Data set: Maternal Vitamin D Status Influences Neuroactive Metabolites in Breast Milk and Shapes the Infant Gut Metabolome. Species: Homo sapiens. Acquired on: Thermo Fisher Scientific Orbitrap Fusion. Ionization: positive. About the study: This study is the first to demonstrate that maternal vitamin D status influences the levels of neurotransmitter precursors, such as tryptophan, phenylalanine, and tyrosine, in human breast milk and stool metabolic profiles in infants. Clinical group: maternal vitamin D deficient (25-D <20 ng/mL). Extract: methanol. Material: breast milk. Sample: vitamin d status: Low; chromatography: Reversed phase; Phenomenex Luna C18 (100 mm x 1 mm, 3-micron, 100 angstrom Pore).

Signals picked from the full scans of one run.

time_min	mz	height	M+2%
31.68	561.4511	2.8e4	-
31.68	621.4330	2.5e4	-
31.68	339.3451	2.3e4	-
31.68	577.3953	2.3e4	-
31.68	517.3921	2.0e4	-
31.68	632.5073	2.0e4	-
31.68	531.4080	2.0e4	-
31.68	595.4057	2.0e4	-
31.68	434.3014	1.8e4	-
31.68	561.4180	1.8e4	-
31.68	411.7972	1.7e4	-
31.68	605.4263	1.7e4	-
31.68	507.4034	1.5e4	-
31.68	379.7397	1.5e4	-
31.68	365.1055	1.3e4	-
31.68	473.3841	1.3e4	-
31.68	605.4889	1.3e4	-
31.69	112.0180	9.8e4	-
31.73	603.4822	8.8e4	-
31.73	141.9833	7.9e4	-
31.73	338.3418	7.5e4	-
31.73	603.4921	7.1e4	-
31.73	550.6283	3.4e4	-
31.73	537.5352	3.2e4	-
31.73	615.4646	3.1e4	-
31.73	543.4077	2.9e4	-
31.73	644.5897	2.8e4	-
31.73	617.4804	2.6e4	-
31.73	632.5071	2.6e4	-
31.73	639.5556	2.3e4	-
31.73	434.3014	1.9e4	-
31.73	641.5711	1.7e4	-
31.73	522.5970	1.7e4	-
31.73	605.4261	1.7e4	-
31.73	451.3416	1.7e4	-
31.73	531.4076	1.6e4	-
31.73	595.4056	1.6e4	-
31.73	129.0546	1.5e4	-
31.73	587.4281	1.4e4	-
31.73	380.2365	1.3e4	-
31.76	112.0180	1.1e5	-
31.76	132.1019	1.6e4	-
31.77	144.0655	1.6e4	-
31.78	100.5100	4.4e4	-
31.78	111.5220	2.8e4	-
31.81	112.0180	5.2e4	-
31.82	547.4391	2.2e4	-
31.83	543.9834	1.5e4	-
31.84	146.9803	1.1e5	-
31.84	147.9311	6.2e4	-
31.84	561.4180	1.4e4	-
31.84	379.7397	1.3e4	-
31.85	451.3417	1.3e4	-
31.86	434.3013	2.5e4	-
31.86	573.4545	1.3e4	-
31.86	184.0016	2.2e4	-
31.88	146.9804	9.4e4	-
31.89	167.9864	1.6e4	-
31.89	111.5220	2.0e4	-
31.91	146.9803	9.6e4	-
31.95	433.2984	1.2e5	-
31.95	631.5039	5.7e4	-
31.95	580.4932	4.7e4	-
31.95	621.5195	4.2e4	-
31.95	550.6283	2.9e4	-
31.95	561.4511	2.7e4	-
31.95	393.2095	2.7e4	-
31.95	608.5245	2.3e4	-
31.95	601.4224	2.3e4	-
31.95	639.5557	1.8e4	-
31.95	437.2357	1.6e4	-
31.95	507.4032	1.4e4	-
31.95	605.4263	1.3e4	-
32.00	434.3010	2.5e4	-
32.00	132.1019	1.9e4	-
32.00	144.0655	1.8e4	-
32.00	186.9810	1.4e4	-
32.00	160.0968	1.2e4	-
32.00	586.4520	6.2e4	-
32.00	603.4922	5.3e4	-
32.00	554.5140	2.2e4	-
32.00	595.4059	1.3e4	-
32.01	146.9803	1.0e5	-
32.01	112.0181	9.9e4	-
32.01	643.5869	5.1e4	-
32.01	165.9417	1.3e4	-
32.03	112.0180	9.1e4	-
32.03	113.0168	1.7e4	-
32.06	111.0205	9.2e4	-
32.06	338.3418	7.4e4	-
32.06	631.5038	7.1e4	-
32.06	621.5195	5.4e4	11
32.06	580.4932	5.0e4	-
32.06	409.2715	5.0e4	-
32.06	388.3422	4.6e4	-
32.06	561.4510	3.5e4	-
32.06	537.5352	3.2e4	-
32.06	608.5242	3.1e4	-
32.06	550.6284	3.1e4	-
32.06	416.3734	2.7e4	-
32.06	615.4648	2.7e4	-
32.06	543.4078	2.7e4	-
32.06	522.5971	2.1e4	-
32.06	577.3949	1.9e4	-
32.06	182.0093	1.9e4	-
32.06	475.3996	1.8e4	-
32.06	621.4330	1.8e4	-
32.06	129.0546	1.8e4	-
32.06	639.5558	1.7e4	-
32.06	130.1591	1.7e4	-
32.06	435.2952	1.6e4	-
32.06	517.3920	1.5e4	-
32.06	605.4262	1.3e4	-
32.06	481.2618	1.2e4	-
32.07	617.4804	2.2e4	-
32.07	241.1798	1.3e4	-
32.12	147.9311	5.7e4	-
32.12	255.1479	1.9e4	-
32.12	379.7398	1.5e4	-
32.15	562.4543	1.8e4	-
32.15	544.4103	1.2e4	-
32.17	146.9803	1.0e5	-
32.17	141.9833	7.8e4	-
32.17	395.3038	2.5e4	-
32.17	581.4966	2.4e4	-
32.17	129.0546	1.9e4	-
32.17	538.5387	1.3e4	-
32.20	547.4394	2.6e4	-
32.20	186.2217	1.5e4	-
32.30	113.0168	1.9e4	-
32.32	631.5039	9.8e4	-
32.32	141.9833	8.2e4	-
32.32	580.4933	7.1e4	-
32.32	621.5196	6.2e4	10
32.32	207.0175	5.7e4	-
32.32	561.4511	5.3e4	-
32.32	550.6284	4.4e4	-
32.32	537.5352	4.1e4	-
32.32	615.4648	3.6e4	-
32.32	608.5244	3.5e4	-
32.32	543.4078	3.5e4	-
32.32	617.4807	3.2e4	-
32.32	522.5971	2.6e4	-
32.32	543.9834	1.9e4	-
32.32	517.3922	1.9e4	-
32.32	621.4330	1.8e4	-
32.32	641.5713	1.6e4	-
32.32	129.0546	1.5e4	-
32.32	147.0652	1.5e4	-
32.32	573.4546	1.5e4	-
32.32	451.3419	1.4e4	-
32.32	143.9809	1.4e4	-
32.32	583.4327	1.3e4	-
32.32	365.1055	1.3e4	-
32.32	195.0877	1.3e4	-
32.35	167.9864	1.8e4	-
32.41	112.0180	1.1e5	-
32.41	100.5100	3.8e4	-
32.43	144.0655	1.8e4	-
32.45	147.9311	6.8e4	-
32.45	581.4968	2.7e4	-
32.45	173.0784	2.7e4	-
32.45	380.2365	2.1e4	-
32.45	605.4262	1.5e4	-
32.45	129.0546	1.5e4	-
32.45	283.1752	1.4e4	-
32.47	111.5220	2.9e4	-
32.48	100.5100	3.9e4	-
32.49	146.9803	1.2e5	-
32.49	115.9641	2.2e4	-
32.50	141.9833	6.7e4	-
32.50	149.9308	5.8e4	-
32.50	554.5140	2.8e4	-
32.57	550.6285	2.7e4	-
32.57	547.4393	2.4e4	-
32.57	554.5138	2.3e4	-
32.57	537.5353	1.9e4	-
32.57	392.2877	1.9e4	-
32.57	616.4671	1.3e4	-
32.58	112.0183	3.7e4	-
32.61	100.5100	3.7e4	-
32.62	146.9803	8.2e4	-
32.65	391.2843	8.3e4	-
32.65	141.9833	7.7e4	-
32.65	537.5352	3.1e4	-
32.65	344.2279	1.5e4	-
32.67	112.0180	9.5e4	-
32.69	156.9907	3.9e4	-
32.69	547.4391	3.2e4	-
32.69	158.9861	1.6e4	-
32.70	129.0546	1.8e4	-
32.72	146.9803	9.3e4	-
32.72	522.5970	2.5e4	-
32.72	605.4262	1.5e4	-
32.72	618.4828	1.4e4	-
32.72	561.4181	1.2e4	-
32.76	139.9881	9.3e4	-
32.77	146.9803	1.0e5	-
32.77	112.0180	9.1e4	-
32.79	577.3951	1.9e4	-
